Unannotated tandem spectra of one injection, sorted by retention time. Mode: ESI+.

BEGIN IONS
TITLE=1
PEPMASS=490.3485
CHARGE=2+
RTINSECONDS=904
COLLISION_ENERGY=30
87.044 100
88.048 3
99.081 5
101.096 3
115.076 10
117.091 13
157.123 5
159.139 4
175.134 5
203.128 6
221.140 4
284.708 3
END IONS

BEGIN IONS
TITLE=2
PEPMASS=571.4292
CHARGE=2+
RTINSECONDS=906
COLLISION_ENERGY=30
87.044 42
89.060 16
97.425 20
99.080 11
101.060 15
103.075 7
115.075 33
117.091 100
118.095 5
133.086 9
145.087 5
157.123 8
175.133 48
176.539 5
233.175 28
234.179 7
262.195 6
291.218 12
292.218 5
349.259 7
383.342 5
407.299 9
545.831 5
708.062 4
817.591 6
834.607 8
892.656 7
1134.708 6
END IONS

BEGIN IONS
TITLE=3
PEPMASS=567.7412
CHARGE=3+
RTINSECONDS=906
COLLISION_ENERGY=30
133.086 100
136.280 8
157.123 22
175.133 66
176.137 9
177.113 44
221.139 18
233.175 52
291.217 17
300.778 10
349.260 11
418.789 11
547.330 14
548.338 10
564.357 10
605.376 11
621.542 10
622.405 15
680.440 23
695.542 9
738.479 13
760.121 10
854.570 14
END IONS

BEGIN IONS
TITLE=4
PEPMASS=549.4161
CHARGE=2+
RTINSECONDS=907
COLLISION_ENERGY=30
81.070 6
87.044 30
97.065 5
97.424 22
99.081 10
101.060 38
101.096 11
102.063 5
108.086 6
115.076 33
117.091 100
131.070 6
157.123 7
166.127 5
168.355 5
175.133 45
204.154 5
233.175 36
262.196 6
291.217 12
307.403 5
349.258 7
374.330 5
449.177 5
523.137 5
649.109 5
771.857 6
1084.128 5
END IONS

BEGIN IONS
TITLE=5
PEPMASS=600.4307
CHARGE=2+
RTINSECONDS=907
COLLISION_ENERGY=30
87.044 100
89.060 15
97.426 5
99.080 5
101.060 7
101.096 4
103.075 3
110.036 3
115.075 15
117.091 29
133.086 13
157.123 6
175.133 14
203.128 8
233.174 9
283.264 26
344.316 15
864.619 3
END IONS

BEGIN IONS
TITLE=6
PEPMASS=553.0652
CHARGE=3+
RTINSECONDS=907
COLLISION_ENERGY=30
115.076 100
117.091 91
133.086 64
149.323 11
152.543 11
157.123 18
175.133 57
177.112 20
186.124 14
204.158 12
206.058 14
221.139 17
233.176 64
262.251 15
291.217 15
398.033 15
503.309 29
504.310 13
534.488 21
578.379 19
636.416 18
694.461 23
752.503 24
771.727 21
810.021 13
810.544 30
868.585 15
END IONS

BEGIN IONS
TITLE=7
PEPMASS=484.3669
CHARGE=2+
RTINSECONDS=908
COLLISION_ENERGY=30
67.960 27
71.086 61
83.086 7
85.101 100
87.044 20
89.060 95
97.424 19
97.620 5
99.117 12
101.060 6
117.091 26
133.086 50
141.164 14
141.453 6
159.352 5
177.113 13
211.693 6
340.093 5
439.580 6
561.348 14
578.378 22
601.380 5
636.418 17
677.434 8
694.457 16
695.461 8
752.500 10
928.476 7
END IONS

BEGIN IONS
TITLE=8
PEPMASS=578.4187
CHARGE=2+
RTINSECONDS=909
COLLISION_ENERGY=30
87.044 100
89.060 11
97.424 9
99.081 5
101.060 5
101.096 5
115.076 14
117.091 22
133.086 4
175.133 14
203.128 8
233.175 7
300.290 10
349.260 4
820.591 3
END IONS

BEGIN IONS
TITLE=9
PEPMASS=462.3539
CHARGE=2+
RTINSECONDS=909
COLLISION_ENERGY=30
67.877 27
67.881 19
71.086 95
85.102 100
87.044 13
89.060 98
97.101 8
97.427 21
99.117 14
101.060 6
107.071 6
117.091 24
133.086 50
141.164 17
152.791 7
175.096 7
175.134 7
177.113 18
346.509 7
476.139 8
517.320 17
534.347 17
575.364 10
592.388 31
650.429 19
652.534 9
690.249 7
708.472 9
END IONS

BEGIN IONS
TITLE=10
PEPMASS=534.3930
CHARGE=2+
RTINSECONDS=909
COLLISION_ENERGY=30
87.044 23
89.060 5
101.060 100
102.063 4
115.076 5
117.091 18
133.086 4
157.123 3
159.102 3
175.133 11
233.175 7
868.978 4
END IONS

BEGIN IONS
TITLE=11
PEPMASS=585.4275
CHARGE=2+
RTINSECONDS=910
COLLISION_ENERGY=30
85.101 12
87.044 66
89.060 37
97.065 19
97.426 22
99.081 30
101.060 18
101.096 12
108.086 10
115.076 78
117.091 100
118.094 8
131.070 54
133.086 16
157.123 16
171.101 27
175.133 44
177.112 7
189.113 10
233.176 29
262.197 10
283.265 11
291.218 14
407.298 8
568.451 7
771.590 8
793.603 7
889.100 7
END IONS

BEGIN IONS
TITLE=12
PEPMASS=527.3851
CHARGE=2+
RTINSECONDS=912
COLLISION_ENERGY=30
73.066 16
75.647 8
81.071 10
87.044 50
89.060 20
97.422 26
99.081 16
101.060 23
101.097 17
108.086 15
114.274 9
115.076 55
117.091 100
118.094 9
128.791 8
133.087 18
134.561 9
157.123 27
175.133 54
176.137 8
192.218 8
221.081 45
233.176 53
277.882 9
291.219 18
487.144 8
765.315 10
791.558 9
END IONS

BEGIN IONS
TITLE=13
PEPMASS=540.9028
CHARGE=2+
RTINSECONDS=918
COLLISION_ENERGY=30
85.102 9
87.044 49
89.060 17
97.065 8
97.422 16
99.080 21
101.096 9
108.086 23
115.076 39
117.091 100
133.086 15
137.107 8
157.123 15
166.128 5
175.133 56
204.154 13
233.176 43
234.178 6
256.264 7
262.195 9
291.219 10
311.296 6
327.203 8
349.261 6
523.420 8
841.983 6
969.013 5
1069.407 6
END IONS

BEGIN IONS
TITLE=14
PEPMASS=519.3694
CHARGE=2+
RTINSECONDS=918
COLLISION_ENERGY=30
87.044 100
99.081 5
101.097 3
115.075 11
117.091 15
157.123 6
175.133 7
203.128 7
221.139 5
279.181 3
284.707 3
519.369 5
END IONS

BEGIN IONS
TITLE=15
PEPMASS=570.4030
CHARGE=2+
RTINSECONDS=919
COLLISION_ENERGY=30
84.642 6
87.044 100
88.048 8
89.060 17
97.065 10
97.426 24
99.081 14
101.060 9
101.096 13
115.076 45
115.500 6
117.091 64
118.692 6
131.070 21
133.086 12
139.837 7
140.355 5
152.300 7
157.123 11
159.138 10
175.133 32
233.175 28
284.708 12
291.214 7
349.258 8
371.231 12
646.059 7
909.983 7
END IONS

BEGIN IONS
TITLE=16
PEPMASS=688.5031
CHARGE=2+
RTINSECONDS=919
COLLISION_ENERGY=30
97.065 11
97.423 14
99.081 13
101.060 12
101.096 6
110.037 9
115.076 52
116.079 6
117.091 100
118.095 7
119.086 18
131.071 6
133.086 31
157.123 18
175.133 60
177.113 9
193.050 7
233.176 28
241.689 7
291.218 14
297.192 6
355.268 7
679.986 7
894.632 10
952.672 9
1010.708 10
1068.765 10
1126.785 6
END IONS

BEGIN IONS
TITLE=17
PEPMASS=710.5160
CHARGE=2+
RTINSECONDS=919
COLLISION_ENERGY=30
99.081 18
101.060 19
101.096 7
110.036 8
115.076 53
117.091 100
131.071 6
133.086 33
157.123 21
159.138 8
175.133 64
177.113 20
184.045 6
193.050 17
206.058 9
221.139 6
233.175 34
237.076 6
283.176 17
291.218 9
341.219 10
710.518 25
771.510 5
822.576 10
938.662 5
996.700 11
1054.744 8
1112.786 8
END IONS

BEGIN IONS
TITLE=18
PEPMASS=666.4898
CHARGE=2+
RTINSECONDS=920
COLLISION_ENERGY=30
97.065 8
97.421 9
97.427 15
99.081 12
101.060 16
101.096 8
110.036 12
115.076 52
117.091 100
118.096 6
133.086 21
157.123 7
171.138 12
175.133 55
177.113 9
193.050 14
206.059 8
227.201 8
228.206 6
233.175 19
237.077 9
281.102 8
631.493 6
657.972 7
666.487 16
850.605 6
966.678 8
1024.747 10
END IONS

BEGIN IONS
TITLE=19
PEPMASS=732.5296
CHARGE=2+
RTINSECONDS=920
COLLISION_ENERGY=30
101.060 11
103.039 9
110.036 21
115.075 55
117.091 100
131.070 8
133.086 50
149.024 14
157.122 18
169.312 7
175.133 58
177.112 13
184.045 7
193.050 18
206.058 15
221.139 8
233.176 31
237.076 18
281.103 16
291.216 7
306.868 7
327.202 9
732.528 24
771.710 8
851.283 8
1098.760 9
1306.093 7
1378.327 8
END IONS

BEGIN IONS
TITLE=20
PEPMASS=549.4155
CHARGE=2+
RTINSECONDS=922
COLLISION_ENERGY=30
87.044 44
97.065 8
97.425 12
99.080 21
101.096 13
108.086 32
115.076 47
117.091 100
137.107 7
157.122 20
159.139 7
166.127 5
175.133 69
176.136 6
204.154 17
204.656 5
212.667 6
233.175 48
241.689 9
251.185 7
262.197 19
291.217 21
349.260 14
367.270 6
407.302 7
465.343 6
532.390 9
848.628 6
END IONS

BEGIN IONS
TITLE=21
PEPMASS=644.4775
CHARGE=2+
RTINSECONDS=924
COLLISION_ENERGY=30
89.060 23
97.065 12
97.425 24
99.080 14
101.060 10
101.096 13
103.075 6
108.086 11
110.227 5
115.075 49
117.091 100
133.086 23
157.123 14
175.133 52
176.136 5
212.668 5
233.175 35
233.677 5
239.991 6
262.195 6
291.217 11
349.260 5
644.482 16
864.607 7
915.103 5
925.270 6
980.707 10
981.716 6
END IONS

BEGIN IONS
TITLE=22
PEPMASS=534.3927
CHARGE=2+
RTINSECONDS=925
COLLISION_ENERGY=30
76.473 7
80.847 5
87.044 100
95.989 5
97.065 6
97.421 11
97.427 14
98.887 5
99.080 5
101.097 10
108.086 6
115.076 18
117.091 36
153.545 5
157.122 12
162.719 5
175.133 22
203.129 7
233.176 17
262.195 7
284.707 7
291.217 11
432.783 5
527.635 5
530.131 6
771.840 6
912.749 6
END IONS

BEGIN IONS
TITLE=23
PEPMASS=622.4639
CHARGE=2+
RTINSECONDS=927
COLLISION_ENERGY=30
87.044 43
89.060 11
97.065 15
97.424 38
97.429 9
99.081 17
101.060 9
101.096 13
108.086 9
115.076 53
117.091 100
118.094 9
133.087 8
157.123 14
175.133 57
207.471 7
212.668 12
230.636 7
233.176 23
270.709 8
291.216 10
407.302 8
416.547 8
554.055 9
636.921 8
771.690 10
784.898 9
875.006 8
END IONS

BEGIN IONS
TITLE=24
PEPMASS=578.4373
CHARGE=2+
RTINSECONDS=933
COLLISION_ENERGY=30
81.256 7
87.044 24
91.353 7
97.065 12
97.424 29
99.081 14
101.096 11
108.086 7
115.075 51
117.091 100
157.122 9
167.024 7
172.174 7
175.133 77
233.175 41
241.689 11
262.196 8
291.217 20
349.261 13
407.300 9
569.926 9
598.684 8
614.586 8
653.487 7
884.786 7
964.731 8
1145.356 7
END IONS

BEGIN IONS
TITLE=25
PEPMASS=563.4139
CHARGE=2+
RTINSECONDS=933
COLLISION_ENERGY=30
80.631 5
83.793 5
87.044 100
89.060 6
89.578 5
90.969 5
97.065 8
99.080 6
101.060 26
101.096 8
103.229 5
110.958 6
115.075 44
117.091 43
139.142 6
157.122 6
163.677 5
166.606 5
175.133 21
204.154 7
217.214 6
223.989 6
406.227 7
471.167 6
END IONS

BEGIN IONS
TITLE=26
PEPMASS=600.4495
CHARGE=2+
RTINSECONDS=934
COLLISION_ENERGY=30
87.044 44
89.060 19
97.423 49
99.081 20
115.076 50
117.091 100
125.756 10
150.931 12
157.122 15
165.634 11
175.132 53
233.175 30
256.919 11
591.940 14
836.462 13
919.318 13
1126.199 18
END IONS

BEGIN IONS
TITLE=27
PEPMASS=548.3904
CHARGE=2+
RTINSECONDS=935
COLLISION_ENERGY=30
87.044 100
88.048 5
97.065 3
97.423 10
99.081 7
101.096 5
115.075 12
117.091 16
157.123 5
175.134 10
203.128 4
233.175 8
261.169 4
284.707 4
548.386 3
771.822 4
818.579 4
END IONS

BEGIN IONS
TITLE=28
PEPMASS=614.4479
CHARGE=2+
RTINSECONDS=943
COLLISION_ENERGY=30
87.044 37
89.060 15
97.425 62
99.081 15
101.060 54
115.076 34
117.084 13
117.091 100
117.774 13
131.070 21
132.861 11
133.086 21
136.908 15
141.046 13
157.122 18
175.133 57
175.882 13
233.176 24
262.196 13
428.640 15
455.118 15
461.915 13
568.313 16
605.926 16
771.566 16
1212.711 16
END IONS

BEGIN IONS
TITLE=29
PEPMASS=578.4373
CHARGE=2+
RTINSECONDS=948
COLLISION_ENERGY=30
81.070 5
87.044 74
97.065 10
97.426 16
99.080 24
101.096 18
108.086 28
115.075 46
117.091 100
118.095 6
157.122 22
159.138 5
175.133 57
204.154 11
233.175 45
241.688 5
262.196 29
270.709 7
291.216 17
291.718 5
309.228 5
328.752 5
349.258 9
367.270 6
407.301 10
465.342 6
569.922 6
921.814 5
END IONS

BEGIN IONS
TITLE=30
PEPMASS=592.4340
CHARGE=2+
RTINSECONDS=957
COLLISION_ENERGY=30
87.044 100
87.883 4
88.047 4
89.060 7
97.065 8
97.419 5
97.426 14
97.432 4
99.081 15
101.060 8
101.096 9
108.086 3
115.075 48
116.079 5
117.091 52
133.086 7
157.123 12
166.844 3
175.133 29
177.112 4
215.425 3
233.175 15
241.692 4
249.779 4
291.217 5
459.103 4
592.426 9
771.677 4
END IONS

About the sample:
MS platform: Thermo Scientific Q Exactive Plus
